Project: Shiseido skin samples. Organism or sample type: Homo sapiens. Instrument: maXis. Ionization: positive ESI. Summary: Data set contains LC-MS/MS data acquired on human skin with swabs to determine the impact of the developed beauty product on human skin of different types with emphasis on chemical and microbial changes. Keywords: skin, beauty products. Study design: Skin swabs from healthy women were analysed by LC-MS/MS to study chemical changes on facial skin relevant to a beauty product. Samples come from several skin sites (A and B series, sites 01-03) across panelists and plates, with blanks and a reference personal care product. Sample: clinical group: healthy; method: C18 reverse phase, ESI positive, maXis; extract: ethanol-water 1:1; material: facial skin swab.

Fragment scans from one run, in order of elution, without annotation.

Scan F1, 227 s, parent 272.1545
mz = 88.0751 y = 270
mz = 167.0844 y = 999
mz = 168.0890 y = 242
mz = 183.0853 y = 175
mz = 185.0839 y = 106
mz = 228.1049 y = 130
mz = 234.9526 y = 109
mz = 253.9868 y = 96
mz = 256.1972 y = 105
mz = 268.0449 y = 91

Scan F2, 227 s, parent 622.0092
mz = 180.1207 y = 305
mz = 251.0827 y = 289
mz = 263.0758 y = 286
mz = 331.9650 y = 297
mz = 351.9586 y = 396
mz = 393.9696 y = 549
mz = 477.9903 y = 289
mz = 503.9153 y = 305
mz = 540.0027 y = 999
mz = 579.4526 y = 316

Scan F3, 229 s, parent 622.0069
mz = 89.0614 y = 656
mz = 103.0758 y = 643
mz = 104.0747 y = 623
mz = 147.1032 y = 999
mz = 177.1091 y = 966
mz = 222.1395 y = 953
mz = 315.8374 y = 665
mz = 393.9709 y = 631
mz = 540.0140 y = 648
mz = 558.0095 y = 581

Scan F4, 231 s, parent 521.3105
mz = 89.0599 y = 455
mz = 124.0807 y = 389
mz = 133.0843 y = 696
mz = 177.1131 y = 637
mz = 215.1298 y = 855
mz = 240.1232 y = 333
mz = 421.7285 y = 326
mz = 507.4966 y = 840
mz = 518.3272 y = 999
mz = 519.3268 y = 309

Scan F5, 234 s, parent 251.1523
mz = 133.0971 y = 119
mz = 148.0289 y = 154
mz = 158.0909 y = 131
mz = 195.1403 y = 228
mz = 204.0145 y = 166
mz = 209.9491 y = 146
mz = 216.9449 y = 160
mz = 233.1550 y = 211
mz = 234.9518 y = 999
mz = 239.0637 y = 326

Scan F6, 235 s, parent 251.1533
mz = 158.9299 y = 367
mz = 175.1789 y = 353
mz = 179.1182 y = 471
mz = 198.9133 y = 410
mz = 204.9165 y = 860
mz = 216.9422 y = 340
mz = 217.1309 y = 362
mz = 227.9595 y = 401
mz = 234.9495 y = 999
mz = 248.9402 y = 401

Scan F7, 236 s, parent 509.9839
mz = 133.0858 y = 999
mz = 167.9347 y = 461
mz = 218.1102 y = 542
mz = 433.9647 y = 470
mz = 452.9038 y = 504
mz = 498.4872 y = 687
mz = 503.2932 y = 504
mz = 507.4971 y = 717
mz = 508.0127 y = 487
mz = 508.2743 y = 739

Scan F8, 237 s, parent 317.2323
mz = 198.1849 y = 999
mz = 198.2189 y = 26
mz = 199.1875 y = 139
mz = 248.0424 y = 21

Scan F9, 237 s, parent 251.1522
mz = 175.0689 y = 631
mz = 191.9410 y = 368
mz = 208.9491 y = 493
mz = 210.9522 y = 486
mz = 216.9442 y = 361
mz = 219.1285 y = 736
mz = 230.9302 y = 440
mz = 233.0701 y = 440
mz = 234.9563 y = 999
mz = 245.9715 y = 552

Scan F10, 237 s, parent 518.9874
mz = 101.0615 y = 289
mz = 133.0886 y = 999
mz = 137.0556 y = 313
mz = 199.1221 y = 356
mz = 202.1134 y = 354
mz = 305.1158 y = 346
mz = 469.2430 y = 359
mz = 498.4938 y = 305
mz = 507.9914 y = 305
mz = 514.6147 y = 338

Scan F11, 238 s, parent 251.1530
mz = 117.0912 y = 278
mz = 198.9311 y = 136
mz = 216.9420 y = 213
mz = 227.9631 y = 185
mz = 232.9778 y = 156
mz = 234.9493 y = 999
mz = 245.9778 y = 463

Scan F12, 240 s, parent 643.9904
mz = 133.0873 y = 607
mz = 165.0568 y = 531
mz = 167.0700 y = 655
mz = 177.1135 y = 999
mz = 191.0667 y = 795
mz = 191.0877 y = 528
mz = 199.1310 y = 559
mz = 225.0798 y = 599
mz = 327.2029 y = 551
mz = 417.1537 y = 695

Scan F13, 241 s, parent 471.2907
mz = 80.0546 y = 267
mz = 89.0593 y = 403
mz = 133.0831 y = 999
mz = 175.1098 y = 241
mz = 177.1258 y = 322
mz = 219.1245 y = 223
mz = 233.0715 y = 305
mz = 353.2297 y = 313
mz = 435.2125 y = 269
mz = 439.9712 y = 230

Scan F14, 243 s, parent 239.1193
mz = 105.0334 y = 599
mz = 106.0372 y = 96
mz = 151.1223 y = 100
mz = 163.0744 y = 999
mz = 164.0780 y = 345
mz = 202.9463 y = 128
mz = 203.0512 y = 153
mz = 213.0846 y = 113

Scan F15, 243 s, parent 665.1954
mz = 330.0902 y = 718
mz = 337.8738 y = 703
mz = 377.0471 y = 710
mz = 452.1725 y = 999
mz = 467.2216 y = 725
mz = 480.2219 y = 888
mz = 551.7177 y = 836
mz = 623.1973 y = 747
mz = 628.1709 y = 755
mz = 662.3286 y = 718

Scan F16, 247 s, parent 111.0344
mz = 81.0665 y = 61
mz = 87.0012 y = 523
mz = 88.0219 y = 999
mz = 100.0332 y = 341
mz = 100.1053 y = 73

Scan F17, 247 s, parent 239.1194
mz = 105.0319 y = 409
mz = 117.0903 y = 195
mz = 163.0730 y = 999
mz = 164.0746 y = 73
mz = 221.1577 y = 63
mz = 236.9567 y = 108

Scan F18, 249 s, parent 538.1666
mz = 87.0415 y = 352
mz = 117.0982 y = 325
mz = 133.0847 y = 999
mz = 179.1128 y = 325
mz = 188.1017 y = 325
mz = 327.0205 y = 319
mz = 402.1808 y = 310
mz = 410.1210 y = 328
mz = 513.6591 y = 331
mz = 538.1737 y = 644

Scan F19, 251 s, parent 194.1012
mz = 126.9840 y = 231
mz = 135.0457 y = 223
mz = 161.0560 y = 84
mz = 174.0920 y = 215
mz = 174.9711 y = 198
mz = 176.9784 y = 999
mz = 177.1363 y = 233

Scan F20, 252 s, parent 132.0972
mz = 86.0817 y = 999
mz = 105.0662 y = 680
mz = 113.9611 y = 886

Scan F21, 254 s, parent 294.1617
mz = 101.0550 y = 92
mz = 133.1046 y = 110
mz = 140.0357 y = 999
mz = 141.0427 y = 97
mz = 167.1058 y = 75
mz = 227.0387 y = 135
mz = 292.1872 y = 143

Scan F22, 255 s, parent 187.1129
mz = 132.9634 y = 999
mz = 134.9743 y = 702

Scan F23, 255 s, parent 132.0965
mz = 103.0640 y = 258
mz = 108.9606 y = 40
mz = 126.0481 y = 290
mz = 132.0997 y = 999

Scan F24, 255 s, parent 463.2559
mz = 89.0785 y = 688
mz = 133.0881 y = 999
mz = 147.0986 y = 576
mz = 203.1238 y = 441
mz = 236.1032 y = 483
mz = 260.9095 y = 479
mz = 266.1372 y = 469
mz = 431.4470 y = 492
mz = 460.8045 y = 613
mz = 461.2498 y = 729

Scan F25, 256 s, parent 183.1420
mz = 97.9667 y = 260
mz = 100.9914 y = 246
mz = 111.1124 y = 285
mz = 113.9661 y = 333
mz = 124.0356 y = 276
mz = 138.1269 y = 999
mz = 148.9755 y = 254
mz = 156.1415 y = 271
mz = 159.9581 y = 254
mz = 165.1333 y = 988

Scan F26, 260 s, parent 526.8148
mz = 89.0590 y = 999
mz = 103.0740 y = 427
mz = 133.0855 y = 729
mz = 147.0991 y = 165
mz = 177.1117 y = 934
mz = 178.1125 y = 231
mz = 221.1358 y = 167
mz = 233.0768 y = 195
mz = 239.1460 y = 195
mz = 463.2473 y = 134

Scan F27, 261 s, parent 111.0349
mz = 77.9992 y = 170
mz = 82.0209 y = 174
mz = 90.4391 y = 205
mz = 90.5240 y = 389
mz = 90.8164 y = 52
mz = 97.5288 y = 319
mz = 98.5134 y = 451
mz = 99.5316 y = 999
mz = 99.8719 y = 43
mz = 108.5350 y = 118

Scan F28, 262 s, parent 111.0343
mz = 79.0183 y = 608
mz = 87.0016 y = 999
mz = 88.0235 y = 599
mz = 90.9435 y = 131
mz = 93.0653 y = 240
mz = 97.0289 y = 368
mz = 99.0122 y = 605
mz = 105.0139 y = 394

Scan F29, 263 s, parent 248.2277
mz = 91.0519 y = 643
mz = 91.8747 y = 92
mz = 97.0591 y = 281
mz = 156.1715 y = 999
mz = 158.1797 y = 240
mz = 164.9256 y = 259
mz = 210.8987 y = 68
mz = 212.9826 y = 170
mz = 214.9489 y = 292
mz = 229.9892 y = 197

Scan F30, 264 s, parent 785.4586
mz = 105.0662 y = 548
mz = 180.1110 y = 576
mz = 232.0868 y = 576
mz = 236.1506 y = 553
mz = 350.0936 y = 581
mz = 361.1081 y = 610
mz = 469.1192 y = 548
mz = 560.6331 y = 627
mz = 612.2532 y = 734
mz = 782.5344 y = 999

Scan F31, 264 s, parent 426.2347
mz = 103.0726 y = 999
mz = 123.0397 y = 628
mz = 133.0634 y = 634
mz = 158.0888 y = 583
mz = 212.1023 y = 589
mz = 308.9200 y = 782
mz = 329.9174 y = 615
mz = 341.2453 y = 992
mz = 382.9729 y = 935
mz = 409.2173 y = 583

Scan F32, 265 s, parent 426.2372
mz = 87.0365 y = 487
mz = 103.0730 y = 648
mz = 153.1009 y = 653
mz = 209.1289 y = 999
mz = 219.1485 y = 483
mz = 307.8214 y = 516
mz = 329.8797 y = 561
mz = 333.8639 y = 497
mz = 337.1651 y = 999
mz = 411.4975 y = 492

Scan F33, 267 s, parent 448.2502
mz = 103.0775 y = 999
mz = 151.0947 y = 428
mz = 224.1352 y = 383
mz = 224.9065 y = 428
mz = 263.0237 y = 393
mz = 349.1868 y = 397
mz = 357.7250 y = 344
mz = 395.9279 y = 355
mz = 440.1799 y = 386
mz = 446.1961 y = 393

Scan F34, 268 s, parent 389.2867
mz = 103.0727 y = 326
mz = 146.0789 y = 979
mz = 270.2431 y = 999
mz = 274.8965 y = 404
mz = 319.1827 y = 353
mz = 328.9232 y = 346
mz = 347.1664 y = 380
mz = 350.8854 y = 323
mz = 370.8825 y = 656
mz = 387.1751 y = 373

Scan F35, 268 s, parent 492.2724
mz = 89.0575 y = 392
mz = 103.0742 y = 971
mz = 117.0902 y = 999
mz = 133.0830 y = 734
mz = 142.8259 y = 334
mz = 143.0875 y = 286
mz = 147.1001 y = 638
mz = 165.1152 y = 299
mz = 489.2747 y = 463
mz = 489.7793 y = 524

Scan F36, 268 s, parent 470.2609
mz = 103.0740 y = 999
mz = 107.0682 y = 522
mz = 117.0906 y = 770
mz = 147.0985 y = 492
mz = 161.1187 y = 410
mz = 199.0963 y = 426
mz = 199.9104 y = 341
mz = 322.3875 y = 389
mz = 413.3528 y = 368
mz = 467.7650 y = 818

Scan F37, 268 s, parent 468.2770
mz = 89.0636 y = 412
mz = 103.0770 y = 313
mz = 117.0890 y = 999
mz = 133.0871 y = 446
mz = 221.1366 y = 396
mz = 232.1459 y = 310
mz = 293.8789 y = 399
mz = 310.1533 y = 313
mz = 384.2093 y = 329
mz = 423.2949 y = 346

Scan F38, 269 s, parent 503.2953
mz = 89.0588 y = 297
mz = 91.0533 y = 145
mz = 103.0749 y = 999
mz = 117.0897 y = 636
mz = 133.0846 y = 376
mz = 147.0990 y = 474
mz = 177.1106 y = 177
mz = 249.1708 y = 162
mz = 377.1905 y = 159
mz = 445.8003 y = 144

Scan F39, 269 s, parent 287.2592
mz = 226.2158 y = 999
mz = 226.2500 y = 24
mz = 227.2209 y = 147
mz = 270.2401 y = 78
mz = 271.2473 y = 37

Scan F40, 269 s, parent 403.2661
mz = 123.1154 y = 36
mz = 185.0751 y = 35
mz = 188.0943 y = 44
mz = 191.1385 y = 26
mz = 226.2133 y = 82
mz = 227.2108 y = 67
mz = 270.2433 y = 999
mz = 271.2433 y = 271
mz = 284.2188 y = 61
mz = 357.8684 y = 26

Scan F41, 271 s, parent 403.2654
mz = 226.2153 y = 999
mz = 227.2203 y = 158
mz = 270.2408 y = 139
mz = 271.2428 y = 32
mz = 284.2197 y = 71

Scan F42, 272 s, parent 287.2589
mz = 226.2156 y = 999
mz = 227.2186 y = 201
mz = 270.2418 y = 149
mz = 271.2466 y = 32

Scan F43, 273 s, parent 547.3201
mz = 117.0921 y = 739
mz = 131.1018 y = 652
mz = 147.1008 y = 999
mz = 173.1055 y = 560
mz = 177.1120 y = 613
mz = 248.1105 y = 594
mz = 381.1939 y = 550
mz = 529.9302 y = 555
mz = 545.3376 y = 545
mz = 547.3215 y = 763

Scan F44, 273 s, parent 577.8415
mz = 89.0547 y = 545
mz = 103.0726 y = 999
mz = 117.0905 y = 448
mz = 133.0875 y = 889
mz = 177.1169 y = 898
mz = 195.1179 y = 522
mz = 352.1978 y = 483
mz = 446.8997 y = 554
mz = 465.2040 y = 525
mz = 575.3124 y = 503

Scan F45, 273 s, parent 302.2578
mz = 183.1746 y = 62
mz = 226.2151 y = 999
mz = 227.2229 y = 83
mz = 236.2360 y = 113
mz = 264.2333 y = 78
mz = 266.2483 y = 692
mz = 267.2532 y = 111
mz = 284.2223 y = 111
mz = 284.2576 y = 83
mz = 285.2598 y = 57

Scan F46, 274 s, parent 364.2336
mz = 167.0724 y = 183
mz = 226.2144 y = 797
mz = 282.1717 y = 188
mz = 291.0558 y = 172
mz = 300.1899 y = 313
mz = 319.0105 y = 228
mz = 339.2263 y = 162
mz = 345.2738 y = 999
mz = 347.2156 y = 204
mz = 357.2320 y = 194

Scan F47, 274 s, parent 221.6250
mz = 132.1000 y = 281
mz = 168.0570 y = 138
mz = 170.1200 y = 195
mz = 187.1167 y = 325
mz = 189.0280 y = 223
mz = 192.1130 y = 498
mz = 193.0812 y = 157
mz = 201.1171 y = 999

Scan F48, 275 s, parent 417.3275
mz = 103.0767 y = 209
mz = 128.0701 y = 276
mz = 158.0948 y = 450
mz = 202.1199 y = 174
mz = 312.2863 y = 510
mz = 314.3037 y = 445
mz = 358.2975 y = 999
mz = 374.3537 y = 191
mz = 395.8436 y = 186
mz = 400.3224 y = 589

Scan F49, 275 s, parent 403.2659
mz = 216.1266 y = 83
mz = 226.2147 y = 529
mz = 227.2142 y = 114
mz = 232.1138 y = 123
mz = 256.0667 y = 82
mz = 270.2424 y = 999
mz = 271.2466 y = 103
mz = 296.1297 y = 78
mz = 310.8888 y = 103
mz = 345.1739 y = 99

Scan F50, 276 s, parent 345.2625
mz = 226.2162 y = 999
mz = 227.2195 y = 202

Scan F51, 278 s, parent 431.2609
mz = 103.0744 y = 721
mz = 117.0886 y = 745
mz = 133.0849 y = 440
mz = 147.1007 y = 999
mz = 173.1154 y = 361
mz = 179.1291 y = 315
mz = 193.1812 y = 336
mz = 201.1307 y = 315
mz = 325.0132 y = 318
mz = 365.2762 y = 480

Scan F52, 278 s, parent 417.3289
mz = 128.0686 y = 945
mz = 133.0870 y = 999
mz = 240.2278 y = 937
mz = 325.0291 y = 774
mz = 366.1942 y = 751
mz = 399.2301 y = 890
mz = 399.2621 y = 728
mz = 400.2487 y = 968
mz = 409.7092 y = 945
mz = 415.2462 y = 720

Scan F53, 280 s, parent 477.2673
mz = 89.0567 y = 300
mz = 103.0741 y = 999
mz = 117.0884 y = 850
mz = 133.0824 y = 462
mz = 161.1147 y = 361
mz = 209.1351 y = 300
mz = 224.1626 y = 272
mz = 240.1081 y = 342
mz = 474.8155 y = 504
mz = 475.3019 y = 565

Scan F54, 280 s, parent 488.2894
mz = 103.0761 y = 999
mz = 117.0911 y = 581
mz = 133.0842 y = 660
mz = 134.0879 y = 134
mz = 147.0973 y = 195
mz = 161.1169 y = 165
mz = 162.1140 y = 143
mz = 165.0977 y = 145
mz = 177.1096 y = 195
mz = 281.1940 y = 156

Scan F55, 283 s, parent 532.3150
mz = 89.0575 y = 315
mz = 103.0771 y = 999
mz = 117.0908 y = 952
mz = 131.1055 y = 407
mz = 133.0815 y = 448
mz = 147.1010 y = 431
mz = 148.1048 y = 303
mz = 177.1156 y = 555
mz = 195.1269 y = 311
mz = 365.8003 y = 260

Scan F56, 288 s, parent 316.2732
mz = 109.1033 y = 91
mz = 197.1904 y = 119
mz = 248.2345 y = 127
mz = 250.2488 y = 134
mz = 278.2432 y = 92
mz = 280.2616 y = 999
mz = 281.2664 y = 196
mz = 298.2731 y = 344
mz = 299.1592 y = 129
mz = 299.8943 y = 98

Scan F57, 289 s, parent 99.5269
mz = 88.0213 y = 775
mz = 91.0280 y = 939
mz = 96.5082 y = 999

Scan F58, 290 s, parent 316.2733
mz = 197.1898 y = 62
mz = 214.2158 y = 31
mz = 250.2519 y = 156
mz = 251.2540 y = 26
mz = 262.2534 y = 55
mz = 278.2473 y = 67
mz = 280.2635 y = 999
mz = 281.2661 y = 233
mz = 298.2743 y = 199
mz = 299.2797 y = 60

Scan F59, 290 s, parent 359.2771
mz = 134.0821 y = 32
mz = 212.9300 y = 24
mz = 213.0505 y = 21
mz = 225.0715 y = 21
mz = 226.2164 y = 999
mz = 227.2183 y = 65
mz = 240.2327 y = 138
mz = 254.2493 y = 69
mz = 322.2689 y = 26

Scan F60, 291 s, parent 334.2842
mz = 83.0488 y = 852
mz = 107.9754 y = 817
mz = 149.0603 y = 843
mz = 158.9602 y = 852
mz = 171.0905 y = 695
mz = 207.0538 y = 643
mz = 288.2293 y = 634
mz = 305.9375 y = 817
mz = 310.9340 y = 999
mz = 316.2857 y = 956
